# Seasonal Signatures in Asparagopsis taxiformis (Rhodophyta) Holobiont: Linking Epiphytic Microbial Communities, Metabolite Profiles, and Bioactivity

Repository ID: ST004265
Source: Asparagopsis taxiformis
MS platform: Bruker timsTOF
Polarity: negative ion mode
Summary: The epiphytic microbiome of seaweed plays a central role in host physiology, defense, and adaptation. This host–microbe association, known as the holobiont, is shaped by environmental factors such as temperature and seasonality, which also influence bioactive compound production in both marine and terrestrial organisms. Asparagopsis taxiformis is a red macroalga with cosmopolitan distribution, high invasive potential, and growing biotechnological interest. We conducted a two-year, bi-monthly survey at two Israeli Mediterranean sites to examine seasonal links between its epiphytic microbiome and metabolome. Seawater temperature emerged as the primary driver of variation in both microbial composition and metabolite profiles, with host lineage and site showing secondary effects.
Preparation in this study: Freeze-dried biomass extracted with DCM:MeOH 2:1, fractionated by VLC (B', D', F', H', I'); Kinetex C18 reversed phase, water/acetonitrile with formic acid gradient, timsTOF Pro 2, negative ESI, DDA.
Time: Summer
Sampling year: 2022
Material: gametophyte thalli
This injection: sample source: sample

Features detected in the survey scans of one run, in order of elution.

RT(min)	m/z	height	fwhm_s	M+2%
4.87	116.9506	1.1e3	18	-
4.88	244.9062	1.6e3	35	-
4.90	156.0669	1.7e3	6	-
4.90	521.0894	1.3e3	8	-
4.90	506.8335	1.1e3	9	-
4.98	148.9464	1.9e3	6	-
4.98	236.0968	1.5e3	5	-
5.02	416.8424	1.5e3	14	-
5.04	462.6697	2.6e3	7	-
5.06	454.6775	3.1e3	7	-
5.06	154.1237	2.7e3	8	-
5.06	259.0727	2.4e3	8	-
5.06	195.0700	1.3e3	12	-
5.06	270.9428	1.1e3	10	-
5.08	329.2333	2.2e3	17	-
5.08	523.1047	2.2e3	17	-
5.11	460.6350	1.8e3	4	-
5.13	508.6567	2.5e3	7	-
5.13	363.1564	1.8e3	8	-
5.15	502.6647	2.5e3	7	-
5.15	299.0446	2.2e3	36	-
5.19	252.8908	1.7e3	6	-
5.19	202.8983	1.6e3	5	-
5.21	254.8889	2.6e3	6	-
5.21	160.9463	2.0e3	7	-
5.30	219.0694	2.0e3	10	-
5.30	502.5785	2.0e3	4	-
5.30	504.5763	1.6e3	4	-
5.36	312.8231	1.2e3	11	-
5.37	446.6464	3.0e3	7	-
5.37	241.0754	2.3e3	31	-
5.37	301.0519	2.0e3	28	-
5.39	498.1262	1.4e3	6	-
5.41	500.1239	1.7e3	5	-
5.43	364.9929	3.2e3	11	-
5.43	480.1751	2.2e3	7	-
5.43	546.1126	1.9e3	7	-
5.48	355.1510	3.2e3	5	-
5.48	237.0805	2.0e3	11	-
5.52	201.0258	1.2e3	11	-
5.54	347.1253	1.8e3	12	-
5.54	343.2495	1.5e3	9	-
5.58	502.6822	2.9e3	7	-
5.58	299.1633	1.5e3	6	-
5.60	498.6864	3.1e3	8	-
5.60	170.8452	1.7e3	33	-
5.60	288.8878	1.7e3	29	-
5.60	255.2330	1.4e3	9	-
5.65	409.0413	2.6e3	7	-
5.67	411.0391	2.5e3	7	-
5.69	375.1023	2.1e3	6	-
5.69	391.0084	1.8e3	5	-
5.69	263.0953	1.7e3	5	-
5.69	161.1006	1.6e3	19	-
5.70	144.9649	1.7e3	72	-
5.70	246.9303	1.3e3	14	-
5.72	315.1357	3.1e3	7	-
5.72	166.9578	1.6e3	15	-
5.72	434.8448	1.2e3	17	-
5.74	204.9707	1.2e3	5	-
5.79	528.6795	2.4e3	5	-
5.79	379.0090	1.3e3	4	-
5.82	162.9602	2.8e3	164	-
5.82	525.0170	1.7e3	4	-
5.84	416.8420	1.4e3	37	-
5.86	174.8412	1.3e3	10	-
5.88	156.9434	1.5e3	26	-
5.88	306.8983	1.2e3	14	-
5.89	237.0986	2.0e3	14	-
5.91	434.8442	1.4e3	8	-
5.93	580.5928	3.3e3	7	-
5.93	578.5949	2.9e3	7	-
5.93	226.8307	1.4e3	22	-
5.95	244.9061	2.1e3	91	-
5.97	100.9858	3.1e3	194	-
5.98	138.9104	1.4e3	13	-
6.00	395.2470	3.3e3	6	-
6.04	255.1604	2.9e3	10	-
6.04	373.1408	1.9e3	5	-
6.05	405.1667	1.8e3	5	-
6.09	279.1275	3.1e3	6	-
6.09	227.1290	2.8e3	5	-
6.09	209.1548	2.0e3	7	-
6.11	367.1793	3.4e3	7	-
6.11	393.0238	2.6e3	9	-
6.11	218.9313	2.6e3	8	-
6.11	103.0039	1.9e3	5	-
6.11	310.8780	1.9e3	112	-
6.11	156.9432	1.3e3	19	-
6.13	299.1633	2.7e3	5	-
6.13	265.1118	2.5e3	8	-
6.15	377.1059	1.4e3	5	-
6.17	140.9782	3.2e3	97	-
6.22	318.7435	3.0e3	5	-
6.22	463.0646	2.8e3	8	-
6.24	320.7417	2.7e3	5	-
6.26	291.1249	2.4e3	6	-
6.26	138.9107	1.7e3	19	-
6.31	252.7516	1.6e3	4	-
6.31	218.8311	1.5e3	73	-
6.32	522.5509	2.9e3	5	-
6.32	524.5478	2.9e3	5	-
6.32	456.6402	2.5e3	4	-
6.32	350.8708	1.9e3	88	-
6.34	440.8608	2.3e3	155	-
6.34	114.9341	2.1e3	266	-
6.34	166.9575	1.5e3	9	-
6.36	180.8273	1.3e3	18	-
6.38	170.8452	1.3e3	35	-
6.39	263.1323	3.1e3	6	-
6.39	270.9431	1.2e3	9	-
6.41	226.8305	1.6e3	25	-
6.43	244.8751	1.6e3	76	-
6.43	506.8318	1.4e3	22	-
6.43	184.9680	1.2e3	17	-
6.44	204.9134	2.9e3	91	-
6.48	295.1587	2.1e3	4	-
6.48	656.5243	2.0e3	4	-
6.51	416.8431	1.1e3	6	-
6.53	669.3165	2.2e3	4	-
6.53	185.1547	1.6e3	4	-
6.53	144.9649	1.3e3	34	-
6.56	271.2283	2.3e3	21	-
6.56	178.9032	1.4e3	7	-
6.60	455.2410	2.4e3	10	-
6.60	214.8351	1.3e3	10	-
6.62	467.0903	2.3e3	6	-
6.64	513.0781	3.5e3	9	-
6.64	549.2362	3.3e3	7	-
6.64	385.1663	2.6e3	7	-
6.64	431.1711	2.1e3	5	-
6.64	174.8411	1.2e3	10	-
6.66	465.0924	2.1e3	8	-
6.66	115.0403	2.0e3	6	-
6.66	350.2344	2.0e3	8	-
6.68	367.2165	2.4e3	8	-
6.70	305.1406	2.4e3	5	-
6.74	337.2057	1.3e3	4	-
6.75	725.7129	2.9e3	4	-
6.75	729.7096	2.6e3	4	-
6.77	553.2696	2.9e3	5	-
6.77	144.9650	1.4e3	7	-
6.79	328.8799	1.3e3	9	-
6.81	228.8133	1.8e3	22	-
6.82	138.9104	1.2e3	7	-
6.84	276.7995	3.4e3	72	-
6.84	349.1024	2.5e3	5	-
6.84	226.8303	1.2e3	12	-
6.90	230.8112	1.8e3	62	-
6.92	485.2762	3.4e3	16	-
6.92	365.2332	3.0e3	8	-
6.92	457.1252	2.7e3	7	-
6.92	545.2969	2.4e3	7	-
6.92	435.1435	2.3e3	7	-
6.92	681.2147	1.3e3	18	-
6.94	293.2128	2.2e3	10	-
6.96	279.1638	3.0e3	10	-
6.96	318.2184	2.0e3	5	-
6.96	342.2656	1.8e3	5	-
6.97	385.1786	2.9e3	7	-
7.02	329.2704	1.2e3	5	-
7.05	392.2477	3.0e3	7	-
7.05	436.2374	3.0e3	6	-
7.09	637.2880	2.9e3	9	-
7.09	705.2128	2.4e3	10	-
7.09	659.2697	2.3e3	9	-
7.09	617.2771	2.1e3	7	-
7.09	613.2431	1.3e3	6	-
7.14	718.3145	1.2e3	14	-
7.18	471.1413	2.4e3	7	-
7.18	449.1587	1.9e3	8	-
7.24	441.2533	3.0e3	5	-
7.24	385.2598	2.8e3	8	-
7.26	435.2751	2.1e3	6	-
7.26	487.2912	1.6e3	9	-
7.28	249.1859	3.1e3	6	-
7.29	509.2884	3.4e3	7	-
7.29	400.8679	1.8e3	19	-
7.29	144.9651	1.3e3	16	-
7.31	291.1643	2.0e3	10	-
7.31	599.3112	1.6e3	6	-
7.33	383.2439	2.7e3	13	-
7.33	411.2748	2.3e3	9	-
7.33	228.8133	1.2e3	12	-
7.34	182.8247	1.4e3	6	-
7.36	469.2820	1.6e3	12	-
7.38	697.3406	3.4e3	6	-
7.38	538.2789	3.0e3	7	-
7.38	699.3802	2.6e3	5	-
7.38	689.3526	1.9e3	9	-
7.38	737.3334	1.4e3	8	-
7.43	564.2953	2.8e3	8	-
7.43	379.1924	2.8e3	7	-
7.45	523.3118	3.4e3	12	-
7.46	285.2438	1.4e3	6	-
7.48	785.3726	2.1e3	5	-
7.50	599.0395	2.3e3	4	-
7.52	543.0739	3.3e3	5	-
7.52	461.2912	2.6e3	9	-
7.52	457.7412	2.2e3	17	-
